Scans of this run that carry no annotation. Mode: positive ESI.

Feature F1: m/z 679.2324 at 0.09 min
TALL [>50%]: 365.1354, 337.1047
MEDIUM [15-50%]: 366.1447
SHORT [<15%]: 367.1440, 365.0875, 338.1074

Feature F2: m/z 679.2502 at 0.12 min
TALL [>50%]: 365.1346, 337.1038
MEDIUM [15-50%]: 366.1380
SHORT [<15%]: 537.0118, 447.9866, 345.4200, 338.1020, 333.1772

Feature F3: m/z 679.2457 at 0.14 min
TALL [>50%]: 365.1374, 337.1035
MEDIUM [15-50%]: 366.1394
SHORT [<15%]: 611.6483, 528.9778, 522.1261, 425.1955, 367.1393, 367.0445, 339.1041, 338.1055, 326.0188

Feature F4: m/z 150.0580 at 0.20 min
TALL [>50%]: 105.0304
MEDIUM [15-50%]: 146.0268, 132.0013, 128.0163, 112.9530, 109.9994
SHORT [<15%]: 139.9769, 103.9987

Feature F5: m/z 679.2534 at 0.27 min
TALL [>50%]: 365.1347
MEDIUM [15-50%]: 366.1378, 337.1041
SHORT [<15%]: 338.1057

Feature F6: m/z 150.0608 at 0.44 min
TALL [>50%]: 105.0270
MEDIUM [15-50%]: 130.9535, 106.0290
SHORT [<15%]: 131.9990, 124.9501

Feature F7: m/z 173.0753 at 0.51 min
TALL [>50%]: 173.0752
MEDIUM [15-50%]: 146.9576
SHORT [<15%]: 150.9775, 148.9741, 144.9989, 141.9570, 129.9998, 128.9468, 125.9877, 123.9395, 113.9599, 102.9608, 84.9543

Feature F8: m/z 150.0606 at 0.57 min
TALL [>50%]: 150.0584, 105.0284
MEDIUM [15-50%]: 146.0258, 132.1021, 104.0014, 89.0529, 77.0301

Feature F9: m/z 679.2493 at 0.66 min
TALL [>50%]: 365.1348
MEDIUM [15-50%]: 366.1393, 337.1040
SHORT [<15%]: 367.1447, 338.1057

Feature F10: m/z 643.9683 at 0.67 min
TALL [>50%]: 602.0085, 543.9303, 418.3997, 334.0908
MEDIUM [15-50%]: 641.5060, 595.5731, 515.3200, 469.0630, 365.1401, 337.0970, 333.1625, 331.1152, 326.7101, 315.1277

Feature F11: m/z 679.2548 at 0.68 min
TALL [>50%]: 365.1341, 337.1033
MEDIUM [15-50%]: 366.1378
SHORT [<15%]: 365.9648, 338.1091

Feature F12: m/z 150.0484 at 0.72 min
TALL [>50%]: 105.0275
MEDIUM [15-50%]: 131.9961

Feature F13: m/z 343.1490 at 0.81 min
TALL [>50%]: 163.0716
MEDIUM [15-50%]: 164.0756, 105.0267
SHORT [<15%]: 336.0711, 296.1013, 291.0597, 286.0941, 283.0306, 267.8814, 265.1546, 265.0069, 238.9236, 231.0535, 223.0845

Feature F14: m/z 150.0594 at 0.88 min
TALL [>50%]: 105.0292
MEDIUM [15-50%]: 150.0597, 131.9969
SHORT [<15%]: 132.0677, 122.0163, 106.0319, 88.0690

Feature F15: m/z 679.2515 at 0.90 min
TALL [>50%]: 365.1343
MEDIUM [15-50%]: 366.1387, 338.1094, 337.1036
SHORT [<15%]: 367.1540

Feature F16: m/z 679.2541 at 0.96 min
TALL [>50%]: 365.1349
MEDIUM [15-50%]: 366.1384, 337.1024
SHORT [<15%]: 367.1416, 338.1068

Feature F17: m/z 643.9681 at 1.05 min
TALL [>50%]: 337.1116, 334.0911
MEDIUM [15-50%]: 567.0089, 550.8500, 545.8889, 522.8666, 509.9158, 505.9769, 474.8339, 448.7557, 407.0656, 392.8763, 332.1466, 149.0600

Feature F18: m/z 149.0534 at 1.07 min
TALL [>50%]: 149.0566
MEDIUM [15-50%]: 105.0280
SHORT [<15%]: 131.0720, 95.0421, 88.9446

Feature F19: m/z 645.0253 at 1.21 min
TALL [>50%]: 622.0493, 337.1032, 149.0579
MEDIUM [15-50%]: 603.0391, 601.9318, 600.8174, 594.5474, 533.9614, 516.7224, 514.9924, 434.0638, 369.0135, 365.1357, 351.1393

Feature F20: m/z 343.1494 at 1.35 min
TALL [>50%]: 163.0730
MEDIUM [15-50%]: 164.0746
SHORT [<15%]: 341.2682, 341.2209, 325.1778, 283.0457, 250.9500, 236.9603, 230.8864, 215.0163, 200.9851, 146.9627, 105.0273, 87.0362

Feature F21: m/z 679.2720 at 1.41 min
TALL [>50%]: 365.1365, 337.1054
MEDIUM [15-50%]: 366.1350
SHORT [<15%]: 561.0605, 535.4034, 531.9523, 347.2904, 338.1032

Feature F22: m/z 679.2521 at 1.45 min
TALL [>50%]: 365.1343
MEDIUM [15-50%]: 366.1396, 337.1031
SHORT [<15%]: 669.0034, 338.1044

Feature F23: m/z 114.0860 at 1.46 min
TALL [>50%]: 114.0871
SHORT [<15%]: 108.9514, 100.9398, 90.9385, 87.0444

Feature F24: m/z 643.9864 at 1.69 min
TALL [>50%]: 622.0344, 579.5452, 512.0765, 473.9528, 429.7021, 149.0551
MEDIUM [15-50%]: 504.9546, 460.8881, 449.2995, 442.0346, 425.0663, 342.8667, 315.1289, 164.9747

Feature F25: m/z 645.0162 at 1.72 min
TALL [>50%]: 645.0224, 337.0994
MEDIUM [15-50%]: 564.5248, 544.3295, 528.7700, 495.9321, 490.9410, 489.8712, 365.1492, 334.0985, 282.0827, 258.8235, 215.0146, 207.0060

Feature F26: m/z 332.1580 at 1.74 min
TALL [>50%]: 149.0557
SHORT [<15%]: 314.0494, 276.9397, 206.9591, 203.9456, 163.0719, 150.0619, 115.0561, 105.0278

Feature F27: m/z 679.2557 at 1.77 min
TALL [>50%]: 365.1362
MEDIUM [15-50%]: 366.1418, 337.1042
SHORT [<15%]: 367.1395, 338.1059

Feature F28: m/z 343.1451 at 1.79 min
TALL [>50%]: 163.0710
MEDIUM [15-50%]: 164.0749
SHORT [<15%]: 228.0729, 105.0285

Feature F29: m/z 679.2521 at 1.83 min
TALL [>50%]: 365.1357
MEDIUM [15-50%]: 366.1406, 338.1068, 337.1038
SHORT [<15%]: 622.0164

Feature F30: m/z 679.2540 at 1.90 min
TALL [>50%]: 365.1330, 337.1039
MEDIUM [15-50%]: 366.1377
SHORT [<15%]: 598.5772, 445.4114, 367.1427, 338.0967

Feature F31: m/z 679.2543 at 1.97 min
TALL [>50%]: 365.1355, 337.1012
MEDIUM [15-50%]: 366.1397
SHORT [<15%]: 541.1342, 478.0385, 412.8866, 380.0463, 367.1648

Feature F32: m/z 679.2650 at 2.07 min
TALL [>50%]: 365.1357
MEDIUM [15-50%]: 366.1390, 338.1091, 337.1055
SHORT [<15%]: 367.1431, 365.1979, 365.0837, 114.0232

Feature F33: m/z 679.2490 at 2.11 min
TALL [>50%]: 365.1343, 337.1061
MEDIUM [15-50%]: 366.1401
SHORT [<15%]: 508.1419, 338.1076

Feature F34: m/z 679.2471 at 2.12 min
TALL [>50%]: 365.1331, 337.1053
MEDIUM [15-50%]: 366.1380, 338.1082
SHORT [<15%]: 677.2379, 628.8177, 626.0432, 591.9825, 518.1500, 369.0312, 368.1123, 367.1462, 366.2033, 365.3384

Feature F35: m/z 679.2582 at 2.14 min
TALL [>50%]: 365.1357, 337.1036
MEDIUM [15-50%]: 366.1393, 338.1069
SHORT [<15%]: 367.1404

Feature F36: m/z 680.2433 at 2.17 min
TALL [>50%]: 365.1342, 337.1052
MEDIUM [15-50%]: 366.1370
SHORT [<15%]: 622.0433, 338.1099

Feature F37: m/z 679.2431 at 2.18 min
TALL [>50%]: 365.1355, 337.1029
MEDIUM [15-50%]: 338.1053
SHORT [<15%]: 366.1415, 339.1142, 288.0960

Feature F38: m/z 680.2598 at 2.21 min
TALL [>50%]: 365.1352
MEDIUM [15-50%]: 366.1386, 337.1030
SHORT [<15%]: 338.1019

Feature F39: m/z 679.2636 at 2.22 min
TALL [>50%]: 365.1360, 337.1039
MEDIUM [15-50%]: 366.1428
SHORT [<15%]: 365.0881, 338.1066

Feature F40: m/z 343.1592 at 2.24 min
TALL [>50%]: 163.0721
SHORT [<15%]: 341.2693, 341.1253, 296.9699, 291.1003, 290.9917, 286.8391, 270.9582, 164.0725, 106.0233, 105.0320

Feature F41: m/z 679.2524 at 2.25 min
TALL [>50%]: 365.1355, 337.1056
MEDIUM [15-50%]: 366.1426
SHORT [<15%]: 338.1130

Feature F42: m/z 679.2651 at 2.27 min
TALL [>50%]: 365.1363
MEDIUM [15-50%]: 366.1400, 337.1020
SHORT [<15%]: 389.1320, 365.0975, 338.1187, 150.9958

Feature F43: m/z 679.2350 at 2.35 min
TALL [>50%]: 365.1361
MEDIUM [15-50%]: 366.1397, 337.1027
SHORT [<15%]: 338.1068

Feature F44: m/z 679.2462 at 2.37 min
TALL [>50%]: 365.1352
MEDIUM [15-50%]: 366.1371, 337.1031
SHORT [<15%]: 338.1032

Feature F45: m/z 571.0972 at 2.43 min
TALL [>50%]: 301.0715
MEDIUM [15-50%]: 302.0745, 293.0130
SHORT [<15%]: 303.0709, 279.0910

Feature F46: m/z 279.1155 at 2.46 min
TALL [>50%]: 204.0412, 156.0072
MEDIUM [15-50%]: 186.0312, 124.0825
SHORT [<15%]: 213.1138, 206.0393, 205.0382, 196.0856, 187.0334, 157.0103

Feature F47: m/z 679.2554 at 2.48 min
TALL [>50%]: 365.1353, 337.1039
MEDIUM [15-50%]: 366.1376
SHORT [<15%]: 338.1075

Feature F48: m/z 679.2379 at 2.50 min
TALL [>50%]: 365.1369
MEDIUM [15-50%]: 366.1382, 337.1054
SHORT [<15%]: 338.1084

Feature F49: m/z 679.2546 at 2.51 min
TALL [>50%]: 365.1353, 337.1075
MEDIUM [15-50%]: 366.1409
SHORT [<15%]: 338.1167

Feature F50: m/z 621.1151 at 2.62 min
TALL [>50%]: 337.1050
MEDIUM [15-50%]: 540.0050, 338.1049
SHORT [<15%]: 558.0162, 477.9902, 393.9716

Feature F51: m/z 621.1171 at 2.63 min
TALL [>50%]: 337.1036
MEDIUM [15-50%]: 540.0043, 338.1054
SHORT [<15%]: 558.0179, 541.0056, 477.9890, 475.9937, 455.9974, 415.9665, 413.9784

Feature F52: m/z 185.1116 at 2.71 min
TALL [>50%]: 185.1083
MEDIUM [15-50%]: 128.9419
SHORT [<15%]: 181.1280, 167.0907, 163.1098, 162.9689, 161.9665, 158.9699, 149.0392, 143.9487, 131.9718, 112.9522, 84.9526

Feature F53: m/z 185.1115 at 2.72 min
TALL [>50%]: 185.1122
MEDIUM [15-50%]: 163.1120
SHORT [<15%]: 181.1247, 178.9955, 167.0660, 163.9354, 161.9483, 160.9646, 144.9536, 114.9562, 84.9516

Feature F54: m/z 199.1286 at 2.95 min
TALL [>50%]: 199.1286
SHORT [<15%]: 197.0051, 195.9848, 184.0569, 181.1194, 180.0009, 176.0089, 172.0724, 167.0665, 164.9736, 157.9983, 156.9540, 91.0421

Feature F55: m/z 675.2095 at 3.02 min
TALL [>50%]: 365.1353
MEDIUM [15-50%]: 337.1027, 333.0617
SHORT [<15%]: 366.1377, 334.0675

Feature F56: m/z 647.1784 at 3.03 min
TALL [>50%]: 337.1035, 333.0627
SHORT [<15%]: 338.1066, 334.0624

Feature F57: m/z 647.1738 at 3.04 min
TALL [>50%]: 337.1034
SHORT [<15%]: 644.0159, 338.1067, 333.0607

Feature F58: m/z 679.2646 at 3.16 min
TALL [>50%]: 365.1345
MEDIUM [15-50%]: 366.1417, 337.1047
SHORT [<15%]: 338.1097

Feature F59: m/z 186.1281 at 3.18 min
TALL [>50%]: 163.1121
MEDIUM [15-50%]: 186.1280, 181.1205, 145.1020, 127.0899, 75.0194
SHORT [<15%]: 164.1116, 131.9677, 125.9835, 111.0416, 105.9279, 95.0765

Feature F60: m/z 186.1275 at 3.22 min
TALL [>50%]: 163.1121
MEDIUM [15-50%]: 186.1297, 145.0979, 127.0862
SHORT [<15%]: 181.1190, 180.0129, 175.0618, 164.1227, 164.0552, 163.0020, 160.9424, 125.0591, 99.0553, 75.0115

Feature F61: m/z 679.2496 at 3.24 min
TALL [>50%]: 365.1354, 337.1035
MEDIUM [15-50%]: 366.1414
SHORT [<15%]: 338.1082

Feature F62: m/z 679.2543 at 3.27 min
TALL [>50%]: 365.1359, 337.1034
MEDIUM [15-50%]: 366.1393
SHORT [<15%]: 338.1080

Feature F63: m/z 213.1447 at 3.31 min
TALL [>50%]: 213.1435
SHORT [<15%]: 206.8273, 200.0960, 192.0521, 169.0156, 158.0626, 150.0624, 149.9376, 105.0260

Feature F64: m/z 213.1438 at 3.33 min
TALL [>50%]: 213.1434
SHORT [<15%]: 209.0661, 188.9633, 175.9802, 175.0195, 169.9490, 149.0541, 136.1163, 106.0322, 105.0302, 93.0626

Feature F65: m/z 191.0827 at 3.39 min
TALL [>50%]: 191.0819
MEDIUM [15-50%]: 189.0662
SHORT [<15%]: 186.9548, 170.0312, 137.0465, 136.9528, 135.0741, 125.0387

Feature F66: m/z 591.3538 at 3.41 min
TALL [>50%]: 278.1895
SHORT [<15%]: 534.7949, 532.3002, 502.2177, 465.1236, 464.4573, 433.1716, 421.0286, 399.0634, 285.0571, 282.0824, 279.1905, 233.1287, 230.9638

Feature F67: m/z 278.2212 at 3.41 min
TALL [>50%]: 233.1304
MEDIUM [15-50%]: 234.1340, 191.0837, 117.0645
SHORT [<15%]: 218.1054, 205.0990, 204.0892, 203.0826, 192.0871, 179.0820, 178.0740, 155.0813, 105.0648, 91.0478

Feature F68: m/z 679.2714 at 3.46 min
TALL [>50%]: 365.1373
MEDIUM [15-50%]: 337.1054
SHORT [<15%]: 366.1406, 338.1043

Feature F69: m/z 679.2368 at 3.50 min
TALL [>50%]: 365.1330
MEDIUM [15-50%]: 366.1349, 337.1047
SHORT [<15%]: 367.1414, 365.0866, 338.0993

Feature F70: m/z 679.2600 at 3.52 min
TALL [>50%]: 365.1344, 337.1046
MEDIUM [15-50%]: 366.1400, 338.1090
SHORT [<15%]: 368.1436, 367.1419

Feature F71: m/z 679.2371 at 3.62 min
TALL [>50%]: 365.1369
MEDIUM [15-50%]: 337.1064
SHORT [<15%]: 366.1378, 338.1037

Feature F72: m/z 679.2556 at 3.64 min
TALL [>50%]: 365.1353, 337.1042
MEDIUM [15-50%]: 366.1364, 338.1127
SHORT [<15%]: 367.1399

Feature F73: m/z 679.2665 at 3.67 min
TALL [>50%]: 365.1347
MEDIUM [15-50%]: 366.1377, 337.1044
SHORT [<15%]: 476.0044, 339.1078, 338.1061

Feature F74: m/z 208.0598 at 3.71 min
TALL [>50%]: 208.0621, 197.0560
MEDIUM [15-50%]: 202.9978, 201.0480, 195.1346, 185.0340, 160.9902, 149.0095

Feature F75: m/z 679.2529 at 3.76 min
TALL [>50%]: 365.1360, 337.1044
MEDIUM [15-50%]: 366.1405, 338.1074
SHORT [<15%]: 366.0969

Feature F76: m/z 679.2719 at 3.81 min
TALL [>50%]: 365.1365, 337.1031
MEDIUM [15-50%]: 366.1370
SHORT [<15%]: 338.1051

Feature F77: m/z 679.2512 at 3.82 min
TALL [>50%]: 365.1354
MEDIUM [15-50%]: 366.1407, 337.1042
SHORT [<15%]: 367.1504, 338.1096

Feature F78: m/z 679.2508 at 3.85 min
TALL [>50%]: 365.1362, 337.1024
MEDIUM [15-50%]: 366.1394
SHORT [<15%]: 367.1476, 339.1067, 338.1059

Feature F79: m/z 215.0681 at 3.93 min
TALL [>50%]: 215.0690
MEDIUM [15-50%]: 206.0584, 204.0603, 200.0330
SHORT [<15%]: 212.0997, 197.0473, 190.0458, 184.1058, 168.0751, 153.0675, 131.9794, 117.0879, 113.9607, 105.0283

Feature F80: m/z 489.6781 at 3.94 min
TALL [>50%]: 489.6778, 342.1172
MEDIUM [15-50%]: 333.1123
SHORT [<15%]: 343.1195, 334.1115, 328.1007, 319.0965, 314.0854, 268.0957

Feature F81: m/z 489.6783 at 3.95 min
TALL [>50%]: 489.6787, 342.1167
MEDIUM [15-50%]: 333.1129
SHORT [<15%]: 343.1198, 328.1010, 268.0959

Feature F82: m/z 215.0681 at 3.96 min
TALL [>50%]: 215.0674
MEDIUM [15-50%]: 213.0645, 206.0646, 204.0581, 200.0356, 195.0640, 151.0098, 149.9700
SHORT [<15%]: 185.0434, 172.9505, 172.1025, 151.8715, 149.9347, 131.9274

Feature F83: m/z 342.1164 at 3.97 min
TALL [>50%]: 163.0711
MEDIUM [15-50%]: 268.0963, 164.0753
SHORT [<15%]: 340.0132, 333.6986, 333.3430, 333.1180, 328.1009, 314.0931, 278.9500, 274.0820, 238.9986, 155.1116, 105.0246

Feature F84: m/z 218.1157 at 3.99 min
TALL [>50%]: 218.1147
MEDIUM [15-50%]: 215.0699, 204.0613, 195.0459, 105.0293
SHORT [<15%]: 207.0540, 197.8362, 190.0448, 188.1166, 170.9855, 168.9790, 167.0264, 160.9911, 121.0962

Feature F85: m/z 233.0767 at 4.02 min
TALL [>50%]: 233.0770
MEDIUM [15-50%]: 209.0637
SHORT [<15%]: 218.0733, 209.0322, 207.0496, 201.0956, 197.0082, 183.0052, 178.9766, 173.0896, 163.0731, 160.9892, 105.0310, 84.9507

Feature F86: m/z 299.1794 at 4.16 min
TALL [>50%]: 299.1809
SHORT [<15%]: 279.2324, 277.0226, 270.9820, 265.0025, 257.1111, 248.8755, 215.0190, 198.0087, 189.8685, 188.0336, 149.1285, 149.0526, 93.0064

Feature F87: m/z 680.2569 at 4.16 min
TALL [>50%]: 365.1335, 337.1025
MEDIUM [15-50%]: 366.1381
SHORT [<15%]: 367.1418, 338.1054

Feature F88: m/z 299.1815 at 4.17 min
TALL [>50%]: 299.1825
SHORT [<15%]: 297.2418, 292.9361, 287.1289, 276.1143, 271.2764, 270.9534, 269.0461, 253.1779, 241.9725, 217.0143, 215.9886

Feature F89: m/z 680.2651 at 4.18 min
TALL [>50%]: 365.1344, 337.1045
MEDIUM [15-50%]: 366.1395

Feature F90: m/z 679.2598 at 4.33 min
TALL [>50%]: 365.1356, 337.1040
MEDIUM [15-50%]: 366.1403
SHORT [<15%]: 367.1378, 338.1077

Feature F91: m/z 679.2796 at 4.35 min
TALL [>50%]: 365.1342
MEDIUM [15-50%]: 366.1404, 337.1054
SHORT [<15%]: 367.1500, 365.1768, 338.1061, 338.0843

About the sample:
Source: Homo sapiens
Mass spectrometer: maXis
Study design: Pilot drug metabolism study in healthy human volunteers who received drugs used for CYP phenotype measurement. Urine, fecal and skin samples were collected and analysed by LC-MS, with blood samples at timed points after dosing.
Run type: standard
Project: DrugMetabolism
Keywords: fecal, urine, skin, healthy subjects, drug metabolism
